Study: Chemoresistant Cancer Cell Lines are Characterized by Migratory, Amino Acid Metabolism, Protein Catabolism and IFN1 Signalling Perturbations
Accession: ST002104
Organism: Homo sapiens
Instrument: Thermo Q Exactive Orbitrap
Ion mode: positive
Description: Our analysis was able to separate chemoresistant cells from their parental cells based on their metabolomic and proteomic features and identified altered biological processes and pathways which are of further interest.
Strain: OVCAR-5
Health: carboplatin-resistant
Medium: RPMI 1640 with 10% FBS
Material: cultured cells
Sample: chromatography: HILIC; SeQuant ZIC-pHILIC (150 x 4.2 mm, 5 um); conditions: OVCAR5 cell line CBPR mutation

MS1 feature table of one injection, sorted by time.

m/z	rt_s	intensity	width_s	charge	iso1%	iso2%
235.9522	1811	9.8e5	27	-	-	-
383.2171	1811	7.1e5	16	-	-	-
146.9575	1812	1.9e6	8	-	-	-
233.9392	1812	1.3e6	24	-	-	-
420.7466	1812	8.1e5	8	-	-	-
145.0307	1813	1.9e6	15	-	-	-
515.2652	1813	7.5e5	11	-	-	-
422.7438	1814	1.4e6	5	-	-	-
235.9376	1815	1.1e6	25	-	-	-
123.0551	1815	7.7e5	38	-	-	-
400.2440	1816	9.9e5	89	-	-	-
105.9487	1816	7.0e5	8	-	-	-
146.9351	1818	1.2e6	22	-	-	-
240.7937	1820	6.3e5	10	-	-	-
146.9565	1821	1.9e6	6	-	-	-
233.9540	1821	1.0e6	19	-	-	-
356.2795	1821	6.8e5	5	-	-	-
146.9640	1822	1.9e6	11	-	-	-
498.4011	1822	7.1e5	11	-	-	-
233.8827	1822	6.4e5	10	-	-	-
187.9989	1822	6.3e5	12	-	-	-
387.2485	1823	7.4e5	11	-	-	-
147.0043	1824	1.3e6	5	-	-	-
513.6757	1824	7.8e5	15	-	-	-
326.8232	1829	7.5e5	7	-	-	-
508.7058	1829	6.6e5	6	-	-	-
233.9240	1830	1.3e6	23	-	-	-
503.7139	1830	6.9e5	8	-	-	-
147.0051	1831	1.0e6	10	-	-	-
472.3766	1832	7.9e5	27	-	-	-
341.7635	1833	7.7e5	23	-	-	-
257.1497	1834	8.1e5	17	-	-	-
272.2331	1834	8.1e5	60	-	-	-
505.7125	1835	9.3e5	13	-	-	-
420.7462	1835	6.4e5	10	-	-	-
147.0290	1836	9.7e5	11	-	-	-
233.8762	1838	8.3e5	8	-	-	-
498.4016	1838	6.4e5	9	-	-	-
340.7819	1839	7.1e5	17	-	-	-
149.0230	1840	5.8e5	9	-	-	-
256.0590	1841	6.3e5	13	-	-	-
513.6754	1842	6.0e5	15	-	-	-
133.9597	1844	6.3e5	22	-	-	-
105.9574	1844	5.6e5	5	-	-	-
227.1876	1845	5.6e5	6	-	-	-
209.1652	1845	5.5e5	5	-	-	-
145.8680	1848	1.1e6	9	-	-	-
144.9663	1850	2.4e6	6	-	-	-
146.9639	1850	1.0e6	6	-	-	-
419.7726	1850	7.8e5	30	-	-	-
356.2793	1850	7.4e5	50	-	-	-
146.9349	1851	9.1e5	23	-	-	-
144.1056	1851	8.9e5	18	-	-	-
508.7062	1851	7.6e5	28	-	-	-
233.9392	1852	1.0e6	5	-	-	-
424.7419	1853	7.9e5	31	-	-	-
387.2485	1854	7.7e5	22	-	-	-
147.0034	1855	1.8e6	5	-	-	-
146.9603	1855	1.6e6	12	-	-	-
144.9557	1855	1.4e6	11	-	-	-
329.8454	1855	6.6e5	6	-	-	-
144.9626	1856	3.5e6	11	-	-	-
341.7641	1856	1.2e6	12	-	-	-
503.7143	1858	8.0e5	26	-	-	-
145.0082	1859	7.4e5	8	-	-	-
145.8676	1860	7.3e5	5	-	-	-
106.9569	1860	5.5e5	10	-	-	-
351.7516	1861	7.6e5	23	-	-	-
151.0968	1861	7.1e5	19	-	-	-
418.7773	1861	6.2e5	23	-	-	-
276.7276	1862	8.1e5	43	-	-	-
146.9991	1863	1.4e6	8	-	-	-
233.9393	1863	1.0e6	12	-	-	-
287.8147	1866	5.8e5	5	-	-	-
340.7821	1866	6.5e5	19	-	-	-
144.9344	1867	2.0e6	11	-	-	-
351.7516	1868	7.0e5	9	-	-	-
513.6742	1872	5.5e5	17	-	-	-
233.9533	1873	8.0e5	18	-	-	-
144.1021	1874	8.7e5	26	-	-	-
145.8696	1874	8.3e5	25	-	-	-
144.9604	1875	3.3e6	10	-	-	-
147.0006	1875	1.9e6	14	-	-	-
146.9571	1875	1.6e6	5	-	-	-
145.0078	1875	1.5e6	5	-	-	-
331.1268	1875	6.1e5	21	-	-	-
340.2813	1876	6.8e5	65	-	-	-
279.1590	1877	6.5e5	21	-	-	-
235.9374	1878	9.4e5	7	-	-	-
233.9389	1879	9.8e5	9	-	-	-
418.7767	1879	8.6e5	43	-	-	-
144.9556	1880	7.1e5	7	-	-	-
133.9596	1880	6.3e5	19	-	-	-
239.1388	1880	5.9e5	7	-	-	-
233.9240	1883	9.5e5	11	-	-	-
144.9656	1885	3.5e6	16	-	-	-
146.9629	1885	1.4e6	13	-	-	-
229.1814	1885	6.1e5	6	-	-	-
235.9219	1887	1.1e6	9	-	-	-
421.0548	1887	8.7e5	43	-	-	-
